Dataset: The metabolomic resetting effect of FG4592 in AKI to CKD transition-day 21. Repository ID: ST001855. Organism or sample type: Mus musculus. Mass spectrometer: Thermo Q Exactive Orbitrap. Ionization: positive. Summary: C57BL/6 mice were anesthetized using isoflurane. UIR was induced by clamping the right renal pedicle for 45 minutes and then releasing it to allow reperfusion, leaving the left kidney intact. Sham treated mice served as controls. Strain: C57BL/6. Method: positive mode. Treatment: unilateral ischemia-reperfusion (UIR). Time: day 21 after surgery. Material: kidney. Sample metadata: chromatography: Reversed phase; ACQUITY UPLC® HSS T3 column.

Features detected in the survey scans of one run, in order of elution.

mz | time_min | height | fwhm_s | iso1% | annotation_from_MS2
130.0 | 5.38 | 5.2e6 | 6 | 1 |
149.0 | 5.40 | 2.0e7 | 6 | - |
234.1 | 5.40 | 6.6e6 | 8 | 1 |
149.0 | 5.45 | 2.0e7 | 5 | - |
279.2 | 5.48 | 2.1e7 | 8 | - |
100.1 | 5.50 | 3.1e7 | 9 | 0 |
297.0 | 5.50 | 6.4e6 | 5 | - |
100.1 | 5.58 | 3.1e7 | 6 | 0 |
279.2 | 5.58 | 2.1e7 | 6 | - |
297.0 | 5.58 | 2.1e7 | 4 | 14 |
149.0 | 5.58 | 2.1e7 | 10 | - |
118.1 | 5.58 | 5.7e6 | 24 | - |
149.0 | 5.68 | 2.0e7 | 4 | 9 |
100.1 | 5.70 | 3.1e7 | 14 | 6 |
367.1 | 5.70 | 5.5e6 | 10 | 19 |
130.0 | 5.73 | 5.1e6 | 31 | - |
279.2 | 5.75 | 2.2e7 | 17 | - |
120.1 | 5.77 | 2.8e8 | 6 | 7 | C8H10N+
121.1 | 5.77 | 2.8e7 | 6 | 3 |
149.1 | 5.77 | 6.1e6 | 6 | 8 | C9H9O2+
131.0 | 5.77 | 5.2e6 | 6 | 8 |
166.1 | 5.80 | 6.0e8 | 4 | 10 |
120.1 | 5.80 | 3.1e8 | 6 | 7 | C8H10N+
162.1 | 5.80 | 1.3e7 | 6 | 6 | C6H12NO4+
230.1 | 5.80 | 1.2e7 | 7 | 9 | C11H20NO4+
328.1 | 5.80 | 9.4e6 | 10 | 17 |
118.1 | 5.80 | 6.0e6 | 7 | 8 |
120.1 | 5.82 | 2.4e8 | 4 | 9 |
149.0 | 5.82 | 2.0e7 | 10 | 2 |
121.1 | 5.85 | 5.5e6 | 5 | 16 |
118.1 | 5.92 | 4.9e6 | 9 | - |
130.1 | 5.92 | 4.8e6 | 6 | - |
149.0 | 5.97 | 2.0e7 | 11 | - |
100.1 | 6.00 | 3.2e7 | 20 | 0 |
220.1 | 6.08 | 4.4e7 | 5 | 4 | pantothenic acid, C9H17NO5 [M+H]+
149.0 | 6.08 | 1.9e7 | 8 | 0 |
149.0 | 6.10 | 1.8e7 | 6 | 0 |
149.0 | 6.15 | 1.9e7 | 23 | - |
243.2 | 6.15 | 4.7e6 | 6 | - |
279.2 | 6.28 | 2.0e7 | 14 | - |
100.1 | 6.31 | 3.2e7 | 14 | 0 |
279.2 | 6.46 | 2.0e7 | 9 | 18 |
279.2 | 6.52 | 2.0e7 | 18 | 18 |
149.0 | 6.52 | 1.9e7 | 8 | - |
118.1 | 6.52 | 5.4e6 | 36 | - |
118.1 | 6.67 | 6.0e6 | 13 | - |
205.1 | 6.72 | 1.5e8 | 6 | 12 | C11H13N2O2+
100.1 | 6.72 | 3.1e7 | 24 | - |
146.1 | 6.72 | 7.8e6 | 6 | 10 | C9H8NO+
205.1 | 6.74 | 1.4e8 | 4 | 13 | C11H13N2O2+
154.0 | 6.74 | 2.5e7 | 4 | 2 | C8H9ClN+
149.0 | 6.74 | 1.9e7 | 8 | - |
146.1 | 6.74 | 7.8e6 | 4 | 10 | C9H8NO+
130.1 | 6.74 | 4.9e6 | 4 | 2 |
200.0 | 6.76 | 4.4e8 | 4 | 10 |
202.0 | 6.76 | 1.4e8 | 5 | 2 |
154.0 | 6.76 | 1.4e8 | 4 | 9 | C8H9ClN+
156.0 | 6.76 | 4.2e7 | 5 | 8 |
256.9 | 6.76 | 8.6e6 | 5 | - |
118.1 | 6.76 | 5.7e6 | 18 | 13 |
384.8 | 6.76 | 5.3e6 | 5 | - |
154.0 | 6.79 | 1.1e8 | 6 | 10 | C8H9ClN+
155.0 | 6.79 | 9.3e6 | 4 | - |
130.0 | 6.79 | 5.1e6 | 6 | - |
100.1 | 6.81 | 2.9e7 | 9 | - |
149.0 | 6.81 | 2.0e7 | 10 | - |
200.0 | 6.84 | 1.9e7 | 5 | - |
154.0 | 6.84 | 6.1e6 | 5 | 9 |
279.2 | 6.94 | 2.0e7 | 9 | - |
316.2 | 6.94 | 6.9e6 | 5 | - |
100.1 | 6.97 | 3.0e7 | 8 | - |
149.0 | 6.99 | 1.9e7 | 6 | 0 |
100.1 | 7.02 | 3.3e7 | 6 | - |
149.0 | 7.04 | 1.9e7 | 11 | - |
100.1 | 7.12 | 2.9e7 | 5 | - |
130.1 | 7.15 | 5.7e6 | 6 | - |
100.1 | 7.17 | 3.2e7 | 8 | - |
149.0 | 7.20 | 1.9e7 | 5 | - |
279.2 | 7.20 | 1.9e7 | 8 | 19 |
130.0 | 7.20 | 5.4e6 | 8 | - |
118.1 | 7.20 | 5.0e6 | 61 | - |
100.1 | 7.22 | 3.3e7 | 6 | - |
149.0 | 7.30 | 1.9e7 | 8 | - |
279.2 | 7.35 | 2.0e7 | 9 | 18 |
149.0 | 7.35 | 1.9e7 | 6 | 2 |
317.2 | 7.38 | 6.9e6 | 5 | - |
130.2 | 7.40 | 5.8e6 | 6 | 13 |
130.1 | 7.40 | 5.1e6 | 6 | 15 |
100.1 | 7.45 | 3.1e7 | 6 | - |
279.2 | 7.50 | 2.0e7 | 21 | - |
145.9 | 7.50 | 7.3e6 | 6 | - |
147.9 | 7.50 | 7.2e6 | 6 | - |
300.2 | 7.53 | 1.1e7 | 6 | - |
294.9 | 7.53 | 5.4e6 | 6 | - |
279.2 | 7.55 | 2.0e7 | 8 | - |
377.1 | 7.61 | 6.4e6 | 5 | 19 | Riboflavin, C17H20N4O6 [M+H]+
149.0 | 7.66 | 1.9e7 | 6 | - |
279.2 | 7.68 | 1.9e7 | 9 | 1 |
130.1 | 7.68 | 5.4e6 | 6 | - |
279.2 | 7.73 | 2.0e7 | 18 | - |
149.0 | 7.76 | 2.0e7 | 21 | - |
100.1 | 7.91 | 3.1e7 | 6 | - |
130.1 | 7.91 | 4.9e6 | 6 | - |
83.1 | 7.96 | 4.5e6 | 31 | - |
100.1 | 8.04 | 3.2e7 | 6 | - |
130.1 | 8.06 | 5.4e6 | 6 | - |
118.1 | 8.14 | 4.9e6 | 70 | 6 |
100.1 | 8.19 | 3.0e7 | 6 | - |
279.2 | 8.24 | 2.0e7 | 23 | - |
260.2 | 8.24 | 4.8e6 | 6 | - |
149.0 | 8.27 | 1.8e7 | 6 | - |
100.1 | 8.32 | 3.5e7 | 25 | 0 |
149.0 | 8.32 | 1.9e7 | 21 | 1 |
194.1 | 8.37 | 4.4e6 | 6 | 11 | Phenylacetylglycine, C10H11NO3 [M+H]+
149.0 | 8.45 | 1.8e7 | 6 | - |
100.1 | 8.50 | 3.6e7 | 6 | - |
279.2 | 8.50 | 2.1e7 | 23 | 18 |
149.0 | 8.50 | 1.9e7 | 12 | - |
130.0 | 8.50 | 5.8e6 | 26 | 1 |
149.0 | 8.57 | 1.8e7 | 6 | 1 |
83.1 | 8.60 | 5.1e6 | 43 | - |
100.1 | 8.63 | 3.2e7 | 6 | - |
149.0 | 8.65 | 1.9e7 | 6 | - |
100.1 | 8.78 | 3.4e7 | 17 | - |
279.2 | 8.78 | 2.0e7 | 8 | - |
149.0 | 8.78 | 2.0e7 | 14 | 1 |
130.1 | 8.80 | 5.6e6 | 5 | 1 |
83.1 | 8.83 | 5.9e6 | 13 | 6 |
100.1 | 8.93 | 3.2e7 | 10 | - |
149.0 | 8.93 | 1.9e7 | 12 | - |
100.1 | 8.95 | 3.1e7 | 6 | - |
430.2 | 9.00 | 7.4e6 | 5 | 23 |
130.0 | 9.00 | 5.9e6 | 24 | 4 |
174.2 | 9.00 | 5.5e6 | 6 | - |
100.1 | 9.05 | 3.1e7 | 8 | - |
149.0 | 9.08 | 1.9e7 | 12 | - |
130.0 | 9.16 | 6.3e6 | 12 | - |
279.2 | 9.18 | 2.0e7 | 15 | - |
179.1 | 9.18 | 7.1e6 | 6 | 10 |
118.1 | 9.18 | 4.5e6 | 41 | - |
100.1 | 9.21 | 3.1e7 | 6 | - |
200.1 | 9.23 | 4.5e6 | 8 | 13 |
130.1 | 9.26 | 5.8e6 | 6 | - |
83.1 | 9.33 | 6.6e6 | 34 | - |
149.0 | 9.36 | 2.0e7 | 17 | - |
149.0 | 9.43 | 1.9e7 | 9 | - |
449.3 | 9.51 | 7.8e6 | 5 | - |
100.1 | 9.54 | 3.4e7 | 8 | 6 |
279.2 | 9.64 | 1.9e7 | 7 | - |
219.2 | 9.64 | 1.6e7 | 4 | 5 |
130.0 | 9.64 | 7.0e6 | 26 | 6 |
218.2 | 9.68 | 3.3e7 | 4 | - |
131.0 | 9.68 | 7.4e6 | 4 | 10 |
100.1 | 9.71 | 3.3e7 | 7 | 1 |
263.2 | 9.83 | 9.4e6 | 6 | 7 |
149.0 | 9.86 | 2.0e7 | 44 | - |
279.2 | 9.88 | 1.9e7 | 6 | - |
83.1 | 9.94 | 7.1e6 | 8 | - |
130.1 | 10.06 | 5.7e6 | 6 | 6 |
83.1 | 10.14 | 7.3e6 | 11 | - |
100.1 | 10.19 | 3.4e7 | 28 | - |
149.0 | 10.21 | 1.9e7 | 8 | 2 |
100.1 | 10.29 | 3.2e7 | 6 | - |
83.1 | 10.34 | 8.8e6 | 17 | - |
223.2 | 10.37 | 8.6e6 | 4 | 8 |
177.1 | 10.37 | 5.7e6 | 6 | 13 | C12H17O+
130.0 | 10.39 | 7.0e6 | 38 | 6 |
83.1 | 10.42 | 8.0e6 | 9 | - |
149.0 | 10.44 | 2.0e7 | 6 | 2 |
171.1 | 10.52 | 4.9e6 | 7 | 2 |
100.1 | 10.57 | 3.2e7 | 6 | - |
354.2 | 10.67 | 8.2e6 | 6 | 13 |
335.2 | 10.67 | 5.1e6 | 6 | 23 |
279.2 | 10.70 | 2.1e7 | 52 | - |
130.1 | 10.70 | 7.0e6 | 6 | 6 |
279.2 | 10.75 | 1.9e7 | 14 | - |
100.1 | 10.82 | 3.1e7 | 8 | - |
149.0 | 10.85 | 2.0e7 | 8 | - |
130.0 | 10.93 | 7.1e6 | 17 | - |
83.1 | 11.03 | 9.0e6 | 29 | - |
100.1 | 11.13 | 3.5e7 | 50 | 6 |
149.0 | 11.13 | 1.9e7 | 35 | - |
246.2 | 11.26 | 4.3e7 | 5 | - |
130.0 | 11.26 | 7.9e6 | 23 | 5 |
279.2 | 11.31 | 2.0e7 | 10 | - |
334.3 | 11.40 | 1.0e7 | 8 | 20 | C18H40NO4+
279.2 | 11.43 | 1.7e7 | 6 | - |
265.2 | 11.43 | 5.7e6 | 5 | - |
313.2 | 11.48 | 1.1e7 | 6 | 21 | C20H29N2O+
130.1 | 11.48 | 7.2e6 | 5 | - |
130.0 | 11.53 | 7.7e6 | 11 | - |
149.0 | 11.63 | 1.9e7 | 27 | - |
100.1 | 11.66 | 3.4e7 | 8 | - |
130.1 | 11.69 | 7.7e6 | 6 | - |
226.2 | 11.74 | 1.4e7 | 6 | 1 | C13H24NO2+
244.2 | 11.74 | 9.2e6 | 6 | 2 | C13H26NO3+
266.2 | 11.74 | 7.4e6 | 6 | 13 |
100.1 | 11.76 | 3.5e7 | 6 | 6 |
279.2 | 11.76 | 2.0e7 | 20 | 18 |
100.1 | 11.81 | 3.3e7 | 15 | 6 |
269.2 | 11.86 | 2.0e7 | 6 | 19 |
149.0 | 11.86 | 1.7e7 | 9 | - |
279.2 | 11.89 | 1.8e7 | 8 | 4 |
130.1 | 11.91 | 7.5e6 | 6 | 1 |
467.3 | 11.91 | 6.1e6 | 5 | 36 |
697.3 | 11.91 | 5.1e6 | 6 | 34 |
213.1 | 11.97 | 4.9e6 | 5 | 16 |
83.1 | 11.99 | 1.2e7 | 12 | 13 |
291.2 | 12.04 | 5.8e6 | 9 | - |
100.1 | 12.07 | 3.5e7 | 22 | 4 |
130.0 | 12.07 | 8.3e6 | 12 | 7 |
291.2 | 12.09 | 4.5e7 | 5 | 23 |
279.2 | 12.09 | 1.9e7 | 6 | - |
256.3 | 12.12 | 7.3e6 | 24 | 17 |
130.0 | 12.14 | 8.8e6 | 23 | - |
384.3 | 12.22 | 6.8e6 | 18 | - |
448.3 | 12.24 | 4.9e6 | 6 | 26 |
275.3 | 12.27 | 1.8e8 | 4 | - |
274.3 | 12.27 | 6.9e6 | 4 | 17 |
110.0 | 12.27 | 5.3e6 | 9 | 11 |
296.3 | 12.27 | 4.6e6 | 8 | - |
256.3 | 12.29 | 8.7e6 | 7 | 18 |
319.3 | 12.32 | 1.1e8 | 12 | 10 |
362.3 | 12.32 | 4.3e7 | 7 | - |
288.3 | 12.32 | 2.3e7 | 6 | - |
318.3 | 12.34 | 3.2e8 | 4 | 19 |
428.3 | 12.34 | 8.8e6 | 12 | - |
100.1 | 12.37 | 3.4e7 | 10 | 3 |
289.3 | 12.37 | 2.3e7 | 4 | 12 |
406.4 | 12.37 | 2.3e7 | 6 | - |
279.2 | 12.37 | 1.9e7 | 9 | - |
244.3 | 12.39 | 9.4e6 | 7 | - | C15H34NO+
472.3 | 12.39 | 4.8e6 | 6 | 25 |
110.0 | 12.42 | 5.3e6 | 13 | - |
288.3 | 12.44 | 1.1e8 | 5 | - |
100.1 | 12.44 | 3.2e7 | 10 | 6 |
272.3 | 12.44 | 5.5e6 | 5 | 13 |
288.3 | 12.49 | 6.7e8 | 9 | - |
485.3 | 12.49 | 2.5e7 | 6 | 35 |
697.3 | 12.49 | 2.0e7 | 6 | 40 |
843.4 | 12.49 | 6.9e6 | 6 | 44 |
468.3 | 12.49 | 6.6e6 | 6 | - |
763.4 | 12.49 | 5.2e6 | 6 | 44 |
288.3 | 12.52 | 6.4e8 | 7 | - |
83.1 | 12.52 | 1.7e7 | 12 | - |
332.3 | 12.52 | 6.1e6 | 6 | - |
288.3 | 12.54 | 2.8e8 | 7 | - |
244.3 | 12.54 | 5.2e7 | 6 | 15 |
331.2 | 12.54 | 9.0e6 | 4 | - |
163.1 | 12.54 | 8.7e6 | 10 | - | C11H15O+
110.0 | 12.54 | 5.6e6 | 6 | - |
353.2 | 12.54 | 4.4e6 | 4 | 20 |
288.3 | 12.56 | 1.0e8 | 6 | - |
279.2 | 12.56 | 1.8e7 | 9 | - |
111.0 | 12.56 | 1.1e7 | 10 | - |
340.2 | 12.56 | 5.6e6 | 13 | - |
288.3 | 12.59 | 7.7e8 | 6 | 19 |
228.2 | 12.61 | 2.4e7 | 7 | 14 |
111.0 | 12.61 | 1.2e7 | 12 | - |
214.3 | 12.61 | 1.2e7 | 6 | 14 |
288.3 | 12.64 | 3.7e8 | 5 | - |
279.2 | 12.64 | 1.7e7 | 9 | - |
83.1 | 12.64 | 1.5e7 | 7 | - |
384.3 | 12.64 | 1.0e7 | 6 | - | C25H38NO2+
245.3 | 12.64 | 1.0e7 | 6 | 9 |
286.3 | 12.64 | 5.3e6 | 10 | 14 | C17H36NO2+
112.0 | 12.64 | 4.4e6 | 8 | - |
100.1 | 12.66 | 3.0e7 | 7 | 6 |
332.3 | 12.66 | 1.9e7 | 12 | 32 |
304.3 | 12.66 | 1.3e7 | 6 | 20 |
681.3 | 12.69 | 1.8e7 | 6 | 39 |
827.4 | 12.69 | 1.5e7 | 6 | 45 |
149.0 | 12.69 | 1.5e7 | 12 | - |
747.4 | 12.69 | 9.2e6 | 6 | 47 |
130.1 | 12.69 | 8.3e6 | 6 | - |
441.3 | 12.69 | 8.2e6 | 6 | 31 | C29H45O3+
470.3 | 12.69 | 7.8e6 | 6 | - |
424.3 | 12.69 | 5.9e6 | 6 | 15 |
316.3 | 12.69 | 5.2e6 | 12 | 19 |
100.1 | 12.71 | 3.0e7 | 7 | 6 |
341.3 | 12.71 | 6.3e6 | 5 | - |
83.1 | 12.74 | 1.3e7 | 7 | - |
298.3 | 12.74 | 8.9e6 | 6 | 3 |
297.2 | 12.74 | 8.7e6 | 6 | 23 |
496.3 | 12.76 | 1.4e7 | 4 | - |
268.3 | 12.76 | 5.5e6 | 6 | 18 | C17H34NO+
287.3 | 12.76 | 4.4e6 | 6 | - |
279.2 | 12.79 | 1.6e7 | 6 | 17 |
149.0 | 12.79 | 1.5e7 | 9 | 4 |
293.2 | 12.79 | 7.8e6 | 5 | - |
324.2 | 12.79 | 5.9e6 | 5 | - |
100.1 | 12.81 | 3.0e7 | 9 | - |
130.0 | 12.81 | 9.3e6 | 12 | - |
310.3 | 12.84 | 4.6e6 | 5 | - |
496.3 | 12.86 | 4.8e7 | 12 | 27 |
279.2 | 12.86 | 1.6e7 | 17 | 19 |
303.3 | 12.89 | 5.0e7 | 7 | 10 |
83.1 | 12.89 | 1.6e7 | 16 | - |
158.2 | 12.89 | 1.2e7 | 6 | - |
130.1 | 12.89 | 8.5e6 | 7 | - |
110.0 | 12.89 | 4.7e6 | 4 | 9 |
316.3 | 12.91 | 4.7e7 | 4 | 33 |
100.1 | 12.91 | 3.0e7 | 30 | - |
347.3 | 12.91 | 2.4e7 | 4 | 11 |
390.4 | 12.91 | 8.3e6 | 6 | 25 |
368.3 | 12.91 | 5.1e6 | 4 | 20 |
279.2 | 12.94 | 1.6e7 | 29 | 19 |
111.0 | 12.96 | 1.5e7 | 13 | 1 |
279.2 | 12.99 | 1.6e7 | 5 | - |
341.3 | 12.99 | 1.5e7 | 18 | - | C22H33N2O+
110.0 | 12.99 | 5.6e6 | 13 | - |
316.3 | 13.01 | 1.5e8 | 8 | 0 |
340.3 | 13.01 | 1.1e7 | 14 | - |
272.3 | 13.01 | 1.0e7 | 12 | 20 | C17H38NO+
149.0 | 13.04 | 1.4e7 | 18 | - |
342.3 | 13.04 | 6.4e6 | 8 | 11 |
316.3 | 13.06 | 3.7e8 | 7 | 21 |
300.3 | 13.09 | 1.0e7 | 6 | 14 |
282.3 | 13.09 | 4.6e6 | 6 | 14 |
272.3 | 13.11 | 2.6e7 | 11 | - |
353.2 | 13.11 | 4.8e6 | 6 | - |
295.2 | 13.11 | 4.7e6 | 6 | 18 |
331.2 | 13.14 | 7.0e6 | 6 | 15 | C18H35O5+
316.3 | 13.16 | 3.7e8 | 6 | 21 | C19H42NO2+
111.0 | 13.16 | 1.6e7 | 17 | - |
110.0 | 13.16 | 5.1e6 | 8 | - |
360.3 | 13.19 | 1.2e7 | 6 | 24 |
362.3 | 13.19 | 9.7e6 | 8 | 9 |
226.1 | 13.19 | 4.6e6 | 4 | - | C15H16NO+
172.2 | 13.21 | 5.6e6 | 11 | 14 |
172.2 | 13.24 | 6.4e6 | 6 | 12 |
110.0 | 13.24 | 4.5e6 | 6 | 4 |
279.2 | 13.26 | 1.5e7 | 8 | - |
131.5 | 13.26 | 7.6e6 | 79 | - |
111.0 | 13.29 | 1.6e7 | 6 | 1 |
149.0 | 13.29 | 1.4e7 | 5 | - |
314.3 | 13.29 | 8.0e6 | 6 | 20 |
100.1 | 13.34 | 2.6e7 | 6 | - |
111.0 | 13.34 | 1.8e7 | 14 | - |
112.0 | 13.34 | 6.9e6 | 52 | - |
330.3 | 13.37 | 2.1e7 | 6 | - |
282.3 | 13.37 | 1.8e7 | 6 | - |
130.1 | 13.39 | 8.2e6 | 9 | - |
524.4 | 13.39 | 5.2e6 | 6 | - |
83.1 | 13.42 | 1.6e7 | 30 | - |
375.4 | 13.42 | 1.6e7 | 6 | - |
111.0 | 13.42 | 1.6e7 | 16 | - |
418.4 | 13.42 | 1.6e7 | 4 | - |
448.3 | 13.42 | 7.7e6 | 8 | 29 | CAR 20:4, C27H45NO4 [M+H]+
330.3 | 13.44 | 4.2e7 | 4 | - |
421.3 | 13.44 | 1.6e7 | 4 | 23 |
522.4 | 13.44 | 9.6e6 | 12 | 28 | LPC 18:1, C26H52NO7P [M+H]+
376.3 | 13.47 | 1.8e7 | 4 | 22 |
283.3 | 13.47 | 1.4e7 | 6 | - |
393.3 | 13.47 | 1.3e7 | 4 | - |
398.2 | 13.47 | 1.3e7 | 6 | 24 |
140.0 | 13.47 | 6.1e6 | 56 | 8 |
149.0 | 13.49 | 1.4e7 | 42 | - |
437.2 | 13.49 | 5.0e6 | 6 | - |
409.2 | 13.49 | 4.5e6 | 7 | - |
400.4 | 13.51 | 9.4e6 | 7 | 27 | C24H50NO3+
324.3 | 13.51 | 4.8e6 | 4 | 21 | C21H42NO+
100.1 | 13.54 | 2.8e7 | 16 | - |
415.2 | 13.54 | 1.5e7 | 4 | - |
400.4 | 13.54 | 1.5e7 | 7 | 17 |
422.4 | 13.54 | 9.7e6 | 6 | 30 |
255.6 | 13.54 | 9.2e6 | 15 | 9 |
357.4 | 13.54 | 7.3e6 | 6 | - |
438.2 | 13.56 | 4.0e7 | 6 | 16 |
432.2 | 13.56 | 4.0e7 | 5 | 26 |
524.4 | 13.56 | 3.7e7 | 10 | 31 |
416.2 | 13.56 | 2.8e7 | 5 | 17 |
453.2 | 13.56 | 1.9e7 | 6 | 28 |
313.3 | 13.56 | 1.4e7 | 12 | 20 |
460.3 | 13.56 | 9.6e6 | 6 | 29 |
851.4 | 13.56 | 9.0e6 | 5 | 55 |
119.1 | 13.56 | 5.7e6 | 10 | - |
239.2 | 13.56 | 4.5e6 | 13 | 18 |
282.3 | 13.59 | 2.0e8 | 6 | 20 |
331.3 | 13.61 | 2.0e7 | 12 | 21 |
83.1 | 13.61 | 1.6e7 | 11 | - |
400.3 | 13.61 | 6.6e6 | 6 | - |
282.3 | 13.64 | 1.9e8 | 11 | 20 |
130.1 | 13.64 | 7.3e6 | 6 | 7 |
83.1 | 13.72 | 1.6e7 | 6 | 7 |
111.0 | 13.72 | 1.3e7 | 9 | - |
426.4 | 13.72 | 8.2e6 | 6 | 26 | C25H48NO4+
469.3 | 13.74 | 6.6e6 | 9 | 34 |
681.3 | 13.74 | 6.4e6 | 9 | 42 |
451.3 | 13.74 | 4.4e6 | 9 | 25 | C30H43O3+
279.2 | 13.79 | 1.3e7 | 6 | - |
414.4 | 13.79 | 4.5e6 | 8 | 23 |
440.4 | 13.84 | 3.6e7 | 5 | - | C27H54NO3+
83.1 | 13.84 | 1.5e7 | 6 | 1 |
415.2 | 13.84 | 1.4e7 | 8 | 1 |
446.4 | 13.84 | 6.2e6 | 5 | 18 |
129.1 | 13.84 | 5.5e6 | 6 | 5 |
359.4 | 13.84 | 5.0e6 | 6 | - |
403.4 | 13.84 | 4.8e6 | 6 | - |
111.0 | 13.87 | 1.4e7 | 12 | 2 |
437.2 | 13.87 | 7.0e6 | 5 | 26 |
112.0 | 13.87 | 5.5e6 | 23 | - |
526.3 | 13.92 | 1.4e7 | 6 | 30 | C27H45NO7P+
174.1 | 13.95 | 4.6e6 | 6 | - |
83.1 | 13.97 | 1.5e7 | 11 | 1 |
503.3 | 13.97 | 8.8e6 | 6 | 16 |
780.6 | 13.97 | 8.0e6 | 36 | 45 | PC 36:5, C44H78NO8P [M+H]+
758.6 | 13.97 | 5.0e6 | 35 | - | PC 34:2, C42H80NO8P [M+H]+
502.3 | 14.00 | 1.3e7 | 8 | - |
310.3 | 14.00 | 8.9e6 | 10 | 16 |
